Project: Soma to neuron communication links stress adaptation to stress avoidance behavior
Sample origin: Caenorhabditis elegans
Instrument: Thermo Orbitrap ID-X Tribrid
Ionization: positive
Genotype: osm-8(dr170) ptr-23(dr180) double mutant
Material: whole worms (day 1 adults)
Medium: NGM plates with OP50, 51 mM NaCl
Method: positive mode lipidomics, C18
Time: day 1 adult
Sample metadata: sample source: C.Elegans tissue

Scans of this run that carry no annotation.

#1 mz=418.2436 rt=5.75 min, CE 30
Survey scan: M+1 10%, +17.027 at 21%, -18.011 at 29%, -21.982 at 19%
88.1117 100
59.0602 88
102.1274 63
123.0808 46
74.0962 44

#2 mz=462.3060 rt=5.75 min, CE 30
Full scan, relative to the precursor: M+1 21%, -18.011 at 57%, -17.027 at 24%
88.1120 100
97.0643 58
99.0442 47
102.1275 46
420.7485 43
59.0605 43
76.0124 42

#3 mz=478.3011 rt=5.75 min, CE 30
88.1118 100
99.0440 8
59.0603 8
121.6945 5
91.3916 5
124.4717 5
72.1729 5

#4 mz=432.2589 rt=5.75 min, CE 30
88.1120 100
107.2104 27
88.3538 24
155.6209 21
50.0682 21
126.7262 20
71.8489 19
65.5882 18
77.7125 18

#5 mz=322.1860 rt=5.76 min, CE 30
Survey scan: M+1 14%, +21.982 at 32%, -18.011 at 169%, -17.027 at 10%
137.9474 100
64.0982 97
258.6058 88
92.9732 81
58.2902 80
83.9281 75

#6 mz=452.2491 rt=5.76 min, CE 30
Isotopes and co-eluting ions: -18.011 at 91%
138.9586 100
55.4583 96
239.1491 93
120.2164 80
52.4439 80
243.6066 78

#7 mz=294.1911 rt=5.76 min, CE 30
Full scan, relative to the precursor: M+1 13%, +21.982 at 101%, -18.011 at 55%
273.7808 100
58.8399 94
163.6818 90
134.6573 89
140.3164 84
116.2121 84

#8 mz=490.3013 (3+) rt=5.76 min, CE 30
1314.3364 100
633.3829 97
735.8624 92
285.1850 81
267.0975 78
313.2810 77

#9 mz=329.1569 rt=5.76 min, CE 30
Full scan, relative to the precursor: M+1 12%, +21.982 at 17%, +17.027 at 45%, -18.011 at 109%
100.5651 100
56.3678 95
246.0173 91
65.6502 88

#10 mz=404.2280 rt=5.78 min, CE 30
88.1120 100
99.0440 49
59.0602 48
92.4455 42
241.3280 38
100.2353 37

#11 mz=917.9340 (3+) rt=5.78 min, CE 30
917.9377 100
617.9020 15
202.1077 15
1284.8242 11
817.5341 10
1151.7347 10
485.2861 9
1435.9191 9
618.4045 8
1434.9304 8

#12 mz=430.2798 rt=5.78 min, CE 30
88.1120 100
55.0618 49
138.1213 46
102.1274 42
142.0990 37

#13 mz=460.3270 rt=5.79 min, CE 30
119.0854 100
88.1120 91
102.1280 64
97.0652 48
59.0604 44
74.0961 36

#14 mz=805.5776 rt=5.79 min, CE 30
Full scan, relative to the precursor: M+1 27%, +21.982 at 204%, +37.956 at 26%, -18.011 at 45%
184.0732 100
185.0762 11
86.0964 5
623.4672 3
622.4500 3
746.4456 2
747.4636 2

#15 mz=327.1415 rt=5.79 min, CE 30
137.0585 100
195.5723 96
204.6318 96
109.3890 91

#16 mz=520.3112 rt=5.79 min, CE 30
88.1120 100
102.1278 91
123.0805 67
97.0645 58
93.9222 58
142.0851 48
437.2212 46

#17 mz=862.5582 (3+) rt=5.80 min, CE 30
184.0733 100
862.5554 32
679.4879 27
816.5210 23
757.4390 17
216.1238 14
633.4552 13
803.4808 11
661.4835 10
202.1079 10

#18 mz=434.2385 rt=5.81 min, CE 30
88.1123 100
59.0602 65
97.0648 63
74.0960 39
208.9362 37
123.0800 37
102.0026 36

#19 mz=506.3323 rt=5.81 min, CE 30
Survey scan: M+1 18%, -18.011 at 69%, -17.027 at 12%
88.1121 100
59.0604 29
97.0647 28
113.0593 22

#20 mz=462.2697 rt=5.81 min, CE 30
88.1120 100
59.0602 55
102.1281 48
99.0440 43
53.0628 33
74.0960 29
211.7596 28

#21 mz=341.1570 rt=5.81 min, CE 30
341.1556 100
209.0784 97
123.0799 66
169.0847 61
117.1529 58
59.9283 55

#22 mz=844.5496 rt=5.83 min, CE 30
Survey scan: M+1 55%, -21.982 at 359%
184.0731 100
661.4792 29
785.4683 6
844.5593 4
185.0769 4
146.9820 3
124.9993 2

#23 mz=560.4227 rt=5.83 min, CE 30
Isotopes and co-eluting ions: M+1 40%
88.1118 100
316.9522 3
123.8680 3
156.8683 3

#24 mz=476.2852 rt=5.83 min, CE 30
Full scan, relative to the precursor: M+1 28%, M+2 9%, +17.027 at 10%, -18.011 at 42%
88.1122 100
59.0603 82
332.7124 52
52.0550 50
152.1590 49
51.0722 48
335.2334 47

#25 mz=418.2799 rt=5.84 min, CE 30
88.1118 100
362.1971 45
394.4656 37
159.8848 33
156.0269 33
202.9411 30

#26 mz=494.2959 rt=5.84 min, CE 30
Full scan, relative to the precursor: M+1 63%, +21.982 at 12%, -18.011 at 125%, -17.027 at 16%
102.1274 100
97.0647 94
59.0604 86
425.4978 69

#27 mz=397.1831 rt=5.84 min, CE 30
209.0791 100
59.0603 77
151.8844 70
56.0749 66

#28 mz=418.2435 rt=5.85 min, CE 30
88.1120 100
362.1980 67
74.0963 52
306.1387 35
95.0853 33
51.0001 27

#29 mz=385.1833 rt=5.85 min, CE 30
109.0647 100
97.0648 99
59.0604 64
123.0420 60

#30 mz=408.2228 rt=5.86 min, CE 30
113.0597 100
97.0643 97
99.0441 91
112.8579 88
72.8760 87
332.2459 79

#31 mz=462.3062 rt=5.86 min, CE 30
88.1121 100
102.1278 60
59.0603 54
99.0442 42
139.8368 36

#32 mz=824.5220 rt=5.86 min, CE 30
184.0732 100
185.0767 4
124.9998 2

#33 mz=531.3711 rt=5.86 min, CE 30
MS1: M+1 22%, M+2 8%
59.0603 100
88.1121 9

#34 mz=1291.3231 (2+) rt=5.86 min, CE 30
1291.3317 100
216.1223 53
285.1831 26
202.1080 23
298.2015 21
499.3019 17
1292.8323 17
385.2704 16
284.1852 14
485.2856 13

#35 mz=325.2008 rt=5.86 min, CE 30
97.1009 100
102.9168 96
122.1575 81
110.9664 78

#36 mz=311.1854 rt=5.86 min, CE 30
104.4266 100
50.3100 93
73.8440 92
96.4924 92
75.1688 86

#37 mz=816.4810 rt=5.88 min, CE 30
184.0732 100
86.0963 3

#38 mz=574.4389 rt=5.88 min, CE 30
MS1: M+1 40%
102.1275 100
88.1123 9
197.0372 7
63.0153 6

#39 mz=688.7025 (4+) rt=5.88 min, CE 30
688.7009 100
476.3199 19
202.1080 16
476.8191 15
868.5589 14
485.2876 13
601.3947 13
334.7283 13
856.8886 13
860.0308 12

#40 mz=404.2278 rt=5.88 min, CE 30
88.1121 100
97.0643 44
107.0128 35
307.2258 34

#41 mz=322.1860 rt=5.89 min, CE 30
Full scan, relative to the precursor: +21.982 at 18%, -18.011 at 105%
125.8593 100
64.3321 91
71.9372 88
141.4322 84

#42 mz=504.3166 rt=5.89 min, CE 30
88.1122 100
59.0603 42
102.1271 39
96.8610 36
239.8431 34
100.9864 30

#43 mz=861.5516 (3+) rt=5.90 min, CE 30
861.5524 100
216.1231 41
184.0732 27
202.1074 19
1143.2201 11
485.2858 9
285.1816 8
1200.2427 8
533.3312 7
617.9046 7

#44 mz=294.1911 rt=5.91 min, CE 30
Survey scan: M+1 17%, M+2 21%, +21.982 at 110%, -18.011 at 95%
111.0442 100
232.7917 82
65.2897 76
58.8084 75
62.3214 73
68.4681 71
64.2750 67

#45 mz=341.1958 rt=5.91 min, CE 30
189.2411 100
68.9592 95
234.4126 86
243.5616 81
306.2155 79

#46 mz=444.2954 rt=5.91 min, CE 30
88.1121 100
328.9241 60
136.8116 58
86.7149 52
56.7660 52
126.5220 52
51.5590 50
279.5408 47

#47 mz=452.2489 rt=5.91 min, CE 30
239.1503 100
88.1124 94
324.7911 93
115.0108 89

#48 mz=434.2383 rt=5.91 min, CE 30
88.1120 100
59.0604 58
113.0598 57
74.0965 54
217.0286 48
101.0597 44
56.0557 39

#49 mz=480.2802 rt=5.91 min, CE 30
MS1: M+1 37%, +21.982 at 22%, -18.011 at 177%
59.0604 100
88.1119 88

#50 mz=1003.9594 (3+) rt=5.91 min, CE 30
1003.9611 100
216.1235 16
285.1819 15
568.3655 10
1894.4994 9
385.2750 9
485.2872 8

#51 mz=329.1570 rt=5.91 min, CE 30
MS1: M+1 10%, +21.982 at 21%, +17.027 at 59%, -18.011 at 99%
137.0559 100
236.5746 99
84.2659 94
58.0521 90

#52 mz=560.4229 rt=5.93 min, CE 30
88.1120 100
506.1835 20
102.1278 19
161.7332 18
77.2123 16
99.4651 16

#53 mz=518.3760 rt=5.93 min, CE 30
361.1939 100
88.1121 93
123.1168 69
417.2536 68
202.1070 46
468.8194 42

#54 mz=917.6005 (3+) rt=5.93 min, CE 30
917.6036 100
817.5359 22
617.9070 22
202.1080 21
285.1825 21
618.4099 20
385.2699 18
1284.8198 18
517.3527 18
1151.7327 17

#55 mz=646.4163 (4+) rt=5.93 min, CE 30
646.4131 100
216.1227 51
202.1071 41
485.2856 25
334.7289 20
285.1834 17
768.4669 16
868.5519 15
375.7655 15
699.4045 14

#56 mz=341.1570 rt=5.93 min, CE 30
341.1559 100
209.0794 84
260.9362 66
67.0231 57

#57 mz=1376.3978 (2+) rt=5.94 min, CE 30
1376.4034 100
385.2697 14
285.1816 8
1225.8146 7
467.3470 6
2568.5891 6
202.1074 6
485.2878 6
668.4490 6
2285.4675 5

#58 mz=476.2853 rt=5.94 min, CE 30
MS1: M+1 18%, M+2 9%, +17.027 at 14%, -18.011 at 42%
88.1120 100
59.0604 61
70.9105 50
102.1280 49

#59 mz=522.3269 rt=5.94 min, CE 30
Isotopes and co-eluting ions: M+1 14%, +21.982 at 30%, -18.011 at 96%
97.0651 100
88.1121 96
113.0589 86
186.8918 83
151.9132 63

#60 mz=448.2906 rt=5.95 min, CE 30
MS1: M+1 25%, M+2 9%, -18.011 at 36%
88.1120 100
99.0437 35
97.0642 35
59.0604 30
159.0144 27
